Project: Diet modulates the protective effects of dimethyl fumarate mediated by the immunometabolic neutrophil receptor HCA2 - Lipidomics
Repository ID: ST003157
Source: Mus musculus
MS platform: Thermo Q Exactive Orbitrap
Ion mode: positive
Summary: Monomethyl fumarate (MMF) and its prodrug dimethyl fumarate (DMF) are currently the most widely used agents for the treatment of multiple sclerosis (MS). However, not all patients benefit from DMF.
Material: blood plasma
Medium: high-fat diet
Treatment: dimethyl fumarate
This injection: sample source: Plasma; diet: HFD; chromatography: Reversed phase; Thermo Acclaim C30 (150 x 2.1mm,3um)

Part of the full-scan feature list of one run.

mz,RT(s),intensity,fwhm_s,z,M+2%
900.6854,937,3.2e5,18,1,-
1079.9002,939,3.2e5,8,1,35
1498.9388,941,6.1e5,11,1,41
1520.9203,941,3.6e5,11,1,47
1515.9645,941,2.9e5,11,1,44
794.6078,941,2.3e5,11,1,-
750.4087,942,2.4e5,13,-,-
808.6239,944,1.3e6,19,1,-
688.6232,944,8.6e5,15,1,11
830.6049,944,3.0e5,19,1,-
593.5995,945,8.3e5,10,1,10
666.6413,945,5.8e5,13,1,15
615.5814,945,4.9e5,10,1,-
917.6727,945,3.2e5,32,1,-
667.6055,945,2.3e5,14,1,-
852.5888,945,2.1e5,17,1,-
827.7026,947,4.1e6,17,1,16
842.6648,947,3.4e6,21,1,16
789.6863,947,2.5e6,17,1,14
849.6846,947,8.9e5,19,-,-
972.7447,947,6.2e5,11,1,21
811.6675,947,5.8e5,19,1,-
864.6467,947,4.5e5,24,1,-
752.6213,947,4.0e5,10,-,-
946.7292,947,3.6e5,11,1,-
630.6200,947,2.2e5,12,1,-
992.7642,947,2.0e5,10,1,-
1014.7492,947,2.0e5,14,1,-
832.6658,949,1.3e6,10,1,-
656.5973,949,6.4e5,9,1,-
784.6244,949,2.9e5,14,1,-
792.6715,949,2.9e5,10,1,19
810.6876,949,2.6e5,10,-,-
616.6052,949,2.0e5,11,1,-
932.6353,949,1.8e5,17,1,-
727.4845,951,3.1e5,26,1,13
858.6390,951,2.0e5,10,1,-
662.6068,954,1.0e6,12,1,9
640.6249,956,8.0e5,12,1,-
705.5019,956,5.0e5,29,1,13
619.6033,956,2.2e5,11,1,-
804.6485,958,6.5e5,15,1,-
746.6067,958,5.7e5,19,1,-
820.6629,958,4.2e5,11,-,-
879.7040,958,3.8e5,21,1,-
903.7036,958,3.5e5,17,-,-
840.6816,958,2.5e5,26,1,-
833.7097,960,2.4e6,12,1,13
908.6442,960,8.0e5,16,1,18
855.6924,960,8.0e5,12,1,-
801.6241,960,4.9e5,14,1,18
630.5796,960,4.4e5,12,1,-
684.6501,960,4.1e5,12,1,-
1109.6322,960,4.0e5,18,1,27
846.7040,960,3.6e5,11,-,-
1231.5925,960,3.3e5,18,1,21
808.6621,960,3.0e5,12,-,-
1112.6065,960,2.7e5,16,1,-
796.6232,960,2.7e5,12,1,-
924.6823,960,2.3e5,12,1,-
1199.8114,960,2.3e5,10,1,-
1245.6068,960,2.0e5,16,1,-
1177.8312,960,2.0e5,9,-,-
590.5870,960,1.9e5,12,-,-
889.6890,960,1.8e5,14,1,-
891.6540,963,6.9e6,14,1,13
959.6417,963,2.3e6,14,1,17
852.6854,963,2.1e6,26,1,-
1027.6295,963,1.5e6,16,1,17
876.6842,963,1.4e6,23,1,-
1624.3430,963,1.0e6,9,1,59
1095.6173,963,1.0e6,18,1,24
1163.6050,963,6.5e5,16,1,21
874.6678,963,6.2e5,22,1,-
881.6251,963,6.2e5,16,1,46
905.6690,963,5.7e5,16,1,-
839.6373,963,5.6e5,12,1,28
837.6588,963,4.5e5,8,-,-
948.7426,963,4.3e5,10,1,-
824.1678,963,4.2e5,12,-,-
996.7416,963,4.1e5,10,1,-
1041.6447,963,4.0e5,18,1,21
973.6573,963,3.9e5,18,1,24
949.6120,963,3.5e5,16,1,60
1017.5989,963,3.4e5,14,1,39
976.6302,963,3.2e5,16,1,-
764.5929,963,3.1e5,16,1,-
830.6631,963,3.0e5,23,1,-
898.6655,963,2.8e5,16,1,-
1177.6216,963,2.8e5,20,1,-
1044.6191,963,2.6e5,16,1,-
1602.3562,963,2.6e5,10,-,-
783.6745,963,2.3e5,18,1,-
1085.5862,963,2.2e5,18,1,60
836.6179,963,2.1e5,40,-,-
960.1415,963,2.1e5,9,-,-
1224.0056,963,2.1e5,9,2,-
860.7337,963,2.1e5,10,1,-
904.7148,965,5.7e5,18,1,-
517.4612,965,3.5e5,9,-,-
1153.5748,965,2.0e5,18,1,-
671.5230,965,1.9e5,9,-,-
832.7019,967,2.2e5,23,-,-
1180.5941,967,1.9e5,18,1,-
829.2667,968,3.5e5,7,1,77
831.6987,971,2.6e5,9,-,-
810.6385,972,1.8e6,10,1,15
832.6206,972,4.9e5,16,1,-
669.6191,972,3.9e5,11,-,-
854.6020,974,3.3e5,11,1,-
600.6086,974,2.0e5,10,1,-
820.6650,975,9.4e6,12,1,15
780.6731,975,2.7e6,10,1,15
798.6843,975,2.3e6,10,1,14
618.6195,975,1.2e6,10,1,9
834.6386,975,8.7e5,12,1,33
856.6197,975,2.4e5,12,1,-
888.6503,975,2.3e5,10,1,-
850.6691,977,1.0e6,18,1,-
619.5286,977,9.1e5,10,1,8
830.7107,977,5.0e5,10,-,-
668.6565,977,4.5e5,10,1,-
671.5601,979,5.7e5,10,1,12
880.6783,979,4.1e5,13,1,30
758.6079,979,3.0e5,13,1,-
645.5447,980,1.9e6,10,1,10
661.5400,980,1.2e6,12,1,11
656.5841,980,5.9e5,8,1,10
605.5519,980,4.2e5,8,1,-
640.5893,980,2.7e5,10,1,-
900.6838,982,3.6e5,19,1,-
878.7016,984,2.9e6,21,1,13
776.6547,984,1.0e6,23,1,14
577.5181,985,2.2e5,10,1,-
808.6233,987,9.5e5,12,1,-
576.5362,987,9.2e5,10,1,9
980.2808,987,7.4e5,10,1,95
581.4916,987,4.8e5,10,1,11
597.4657,987,3.0e5,10,1,-
603.5339,987,2.8e5,12,1,-
830.6044,987,2.7e5,12,1,-
996.7348,987,2.0e5,10,1,-
974.7532,987,2.0e5,10,1,-
852.5885,987,1.9e5,12,1,-
998.7604,987,1.9e5,23,1,-
803.6728,989,1.3e6,18,1,6
734.6072,989,2.0e5,12,1,-
1229.1140,990,2.0e5,7,-,-
630.6188,992,8.1e6,9,1,11
648.6295,992,4.0e6,9,1,12
1318.2343,992,1.6e6,8,1,44
612.6083,992,9.2e5,9,1,10
686.5850,992,5.8e5,9,1,18
836.6538,992,5.7e5,15,-,-
865.6887,992,3.5e5,40,1,-
824.6519,992,3.5e5,29,-,-
707.6791,992,2.5e5,9,1,-
1022.7586,992,1.9e5,11,1,-
760.6217,994,1.3e6,14,1,12
841.7172,994,1.0e6,15,1,16
619.6025,994,4.4e5,16,1,10
687.5538,994,3.7e5,11,1,-
782.6044,994,3.4e5,11,1,-
804.5864,994,3.0e5,11,1,-
682.5982,994,2.2e5,11,1,-
863.7000,994,2.2e5,20,1,-
749.5481,996,2.3e6,10,1,15
744.5928,996,9.9e5,12,1,19
727.5662,996,9.2e5,12,1,19
803.7005,996,8.1e5,17,1,-
856.6744,996,6.0e5,19,1,18
810.6822,996,2.7e5,10,1,-
765.5222,996,2.1e5,8,1,-
676.6199,1000,7.5e5,11,-,-
644.5937,1002,8.7e6,13,1,8
852.6826,1002,5.2e6,18,1,-
708.6121,1002,3.5e6,13,1,11
713.5680,1002,3.3e6,9,1,14
854.6963,1002,2.7e6,20,1,-
874.6648,1002,1.1e6,14,1,-
519.4394,1002,6.9e5,17,-,-
1335.1733,1002,6.4e5,6,1,-
654.6387,1002,5.9e5,13,1,-
1266.1993,1002,5.5e5,7,-,-
729.5423,1002,3.7e5,8,-,-
1000.7686,1002,3.3e5,15,1,-
491.4081,1002,3.1e5,9,-,-
784.6187,1002,2.4e5,8,-,-
604.6011,1004,5.0e6,13,1,10
1459.2847,1004,3.4e6,11,1,61
622.6119,1004,2.6e6,13,1,-
810.6369,1004,1.7e6,11,1,-
922.6571,1004,1.6e6,15,1,20
818.6622,1004,1.6e6,15,1,16
919.6840,1004,1.4e6,15,1,-
895.6381,1004,1.3e6,15,1,40
870.6920,1004,1.0e6,14,1,-
815.5958,1004,1.0e6,13,1,-
1313.0139,1004,9.9e5,8,2,-
837.5968,1004,8.3e5,10,-,-
876.6812,1004,8.2e5,15,-,-
1055.6587,1004,8.0e5,16,1,-
1347.0069,1004,7.9e5,10,2,-
963.6257,1004,6.0e5,16,1,50
871.6727,1004,5.8e5,10,2,-
586.5898,1004,5.6e5,11,-,-
990.6457,1004,5.3e5,16,1,32
1687.3641,1004,5.3e5,8,-,-
974.1564,1004,4.6e5,10,-,-
874.7473,1004,4.6e5,12,1,-
1415.9982,1004,4.5e5,10,-,-
1789.3465,1004,4.5e5,14,1,-
1031.6123,1004,4.4e5,19,1,52
939.6591,1004,4.2e5,13,2,-
1110.1336,1004,3.7e5,10,-,-
840.6438,1004,3.4e5,13,1,-
832.5800,1004,2.9e5,18,1,-
1376.4898,1004,2.9e5,10,-,-
832.6175,1004,2.5e5,17,-,-
772.6582,1004,2.5e5,32,1,-
921.7115,1004,2.3e5,15,-,-
1036.6264,1004,2.3e5,16,-,-
827.1898,1004,2.2e5,10,-,-
825.6540,1004,1.9e5,36,-,-
973.6549,1007,4.3e6,15,1,16
1630.3889,1007,3.9e6,10,1,50
1245.0250,1007,2.3e6,10,2,-
1109.6300,1007,1.7e6,21,1,21
844.6763,1007,1.7e6,22,1,17
853.6521,1007,1.7e6,12,1,25
838.1815,1007,1.7e6,15,1,-
1279.0202,1007,1.6e6,10,2,-
1720.3551,1007,1.5e6,10,1,80
877.7253,1007,1.5e6,16,1,-
778.6063,1007,1.2e6,13,1,-
912.7633,1007,8.1e5,19,1,-
1288.0135,1007,8.0e5,10,-,-
1732.4104,1007,7.6e5,12,1,83
987.6716,1007,7.4e5,16,1,25
906.1698,1007,6.1e5,15,-,-
1415.4955,1007,5.8e5,10,-,-
797.6895,1007,5.3e5,20,1,-
866.6575,1007,5.2e5,16,1,-
1024.7691,1007,4.4e5,10,1,-
1288.5197,1007,4.3e5,10,-,-
1058.6299,1007,3.4e5,19,1,-
1274.0051,1007,2.6e5,10,2,-
937.6043,1007,2.5e5,16,-,-
1449.4873,1007,2.5e5,12,-,-
1153.8453,1007,2.1e5,12,-,-
804.5496,1007,2.0e5,20,-,-
968.6393,1007,1.9e5,10,-,-
828.6815,1011,3.1e6,18,1,14
1041.6425,1011,2.6e6,16,1,19
1177.6174,1011,9.5e5,16,1,19
904.7137,1011,7.2e5,21,1,22
1123.6471,1011,6.2e5,16,1,-
629.5472,1011,5.5e5,16,-,-
1381.0006,1011,4.7e5,10,2,-
1191.6332,1011,4.1e5,21,1,-
1245.6040,1011,4.1e5,24,1,-
1126.6202,1011,3.2e5,16,1,-
1259.6203,1011,3.1e5,15,1,-
1007.6463,1011,3.1e5,12,2,-
933.6927,1011,2.8e5,19,-,-
1099.6014,1011,2.7e5,16,1,64
1075.6355,1011,2.7e5,16,2,-
1194.6038,1011,2.5e5,16,1,-
899.6507,1011,2.4e5,16,-,-
1167.5898,1011,2.3e5,22,-,-
1045.6300,1011,2.2e5,15,-,-
934.6461,1011,2.0e5,16,1,-
1313.5920,1011,2.0e5,25,-,-
917.7185,1013,2.6e6,20,1,-
999.7602,1013,4.3e5,8,-,-
1649.3710,1015,2.0e6,8,1,68
937.7429,1015,3.1e5,20,1,-
1718.3594,1015,2.2e5,7,-,-
1106.6270,1015,2.0e5,9,1,-
954.7855,1015,1.8e5,26,-,-
794.6865,1016,9.6e6,11,1,14
812.6978,1016,8.6e6,11,1,15
632.6333,1016,4.1e6,11,1,12
786.6371,1016,6.0e5,13,1,-
614.6228,1016,6.0e5,9,1,-
902.6636,1016,5.2e5,9,1,-
1038.6410,1016,3.5e5,9,-,-
1648.3740,1016,3.4e5,7,-,-
920.3114,1020,5.2e6,9,1,84
670.6110,1020,1.6e6,11,1,-
630.6187,1020,7.1e5,11,-,-
650.6444,1020,6.6e5,12,1,17
891.7035,1020,3.7e5,18,1,-
648.6291,1020,3.6e5,9,1,-
672.6263,1022,7.9e5,8,1,-
916.6752,1022,4.0e5,17,1,-
894.6951,1024,3.7e6,16,1,21
841.7188,1024,3.5e5,20,-,-
739.5852,1024,3.4e5,11,1,-
734.6297,1024,2.3e5,14,1,-
765.6017,1027,1.8e6,10,1,14
760.6465,1027,1.4e6,10,1,14
1000.7754,1027,5.3e5,11,1,29
599.5041,1027,2.4e5,23,1,-
781.5780,1027,2.2e5,10,-,-
646.6122,1030,1.0e6,9,1,-
1054.3000,1032,7.4e5,8,1,97
624.6302,1032,5.6e5,9,1,10
684.6282,1032,2.9e5,10,1,12
915.7068,1035,7.3e5,13,1,-
910.7515,1035,2.4e5,13,1,-
785.5861,1036,5.6e5,10,-,-
769.6117,1038,2.1e6,10,1,17
747.6300,1038,2.0e6,10,1,15
477.3367,1038,4.1e5,10,1,-
892.6771,1038,3.9e5,16,1,-
485.3993,1038,3.5e5,10,1,-
792.6879,1038,2.3e5,10,1,-
764.6566,1038,2.1e5,10,1,15
870.6960,1040,3.6e6,16,1,17
733.6133,1040,4.1e5,15,1,15
976.7745,1040,2.6e5,10,1,-
819.7233,1040,2.5e5,15,1,-
773.6033,1040,2.4e5,8,1,-
751.6240,1040,2.3e5,10,1,-
840.7048,1040,2.1e5,16,-,-
866.6992,1040,2.1e5,19,-,-
986.7579,1040,1.9e5,10,1,-
690.6379,1041,1.4e6,12,1,13
668.6558,1041,1.2e6,10,1,11
906.7317,1041,2.7e5,19,-,-
650.6456,1041,2.2e5,13,-,-
658.6117,1043,8.4e6,10,1,11
618.6190,1043,3.6e6,10,1,10
636.6298,1043,1.7e6,10,1,12
1294.2346,1043,3.9e5,9,1,49
600.6084,1043,3.7e5,10,1,-
674.5854,1043,2.5e5,10,1,-
836.6940,1043,2.0e5,8,-,-
867.7057,1047,3.0e5,18,1,-
965.7227,1047,1.8e5,10,1,-
829.7175,1048,4.3e6,17,1,15
917.7220,1048,1.3e6,19,1,-
912.7676,1048,1.0e6,13,1,-
851.6997,1048,8.8e5,17,1,-
765.6020,1050,7.8e5,10,1,15
760.6466,1050,5.6e5,10,1,19
791.6161,1050,2.6e5,23,1,-
786.6599,1050,1.9e5,37,-,-
848.6966,1053,5.7e5,10,1,16
939.7948,1053,1.9e5,15,1,27
707.5951,1055,1.9e5,10,1,-
647.5593,1057,4.2e5,10,1,10
962.7582,1057,3.8e5,10,1,-
984.7403,1057,2.8e5,10,1,-
1006.7234,1057,2.0e5,12,1,-
919.7366,1058,3.3e6,14,1,-
893.7217,1058,1.4e6,16,1,-
879.7443,1058,1.2e6,17,1,-
914.7823,1058,8.6e5,16,1,-
853.7300,1058,4.7e5,17,1,-
634.6503,1058,4.6e5,10,1,-
888.7666,1058,3.4e5,19,1,-
935.7106,1058,2.9e5,14,1,-
656.6322,1058,2.5e5,10,1,-
467.4098,1058,2.1e5,12,1,-
689.5697,1060,1.7e6,14,1,10
994.3317,1060,1.3e6,8,1,87
684.6143,1060,9.7e5,14,1,11
715.5852,1062,2.6e6,9,1,10
710.6299,1062,1.6e6,9,1,14
856.7153,1062,6.4e5,28,1,-
521.4568,1062,3.5e5,7,1,-
731.5591,1062,2.8e5,9,1,-
988.7756,1062,2.8e5,17,1,-
493.4253,1062,2.7e5,9,1,-
628.3745,1063,8.6e5,13,1,9
906.7197,1063,6.1e5,11,1,28
911.6737,1063,6.1e5,11,1,-
965.8066,1063,4.0e5,17,1,21
817.6314,1065,5.6e5,11,1,18
960.7851,1065,3.9e5,9,1,15
1128.3163,1067,9.1e5,9,1,101
605.5478,1067,5.4e5,11,1,-
660.6261,1067,5.4e5,11,1,-
812.6761,1067,5.2e5,11,-,-
631.5632,1067,5.2e5,11,1,-
813.6843,1067,4.8e5,31,-,-
608.6335,1067,4.4e5,9,1,-
638.6442,1067,3.6e5,11,1,-
788.6534,1067,2.3e5,12,1,-
630.6155,1067,2.1e5,9,1,-
519.4403,1071,4.6e6,10,1,7
757.5733,1071,2.4e6,10,1,23
1460.2111,1071,1.0e6,7,1,52
439.3775,1071,8.7e5,10,1,-
764.6748,1071,5.3e5,12,1,15
804.6830,1071,3.3e5,24,1,23
778.6653,1071,3.2e5,8,1,-
777.6712,1071,2.8e5,8,-,-
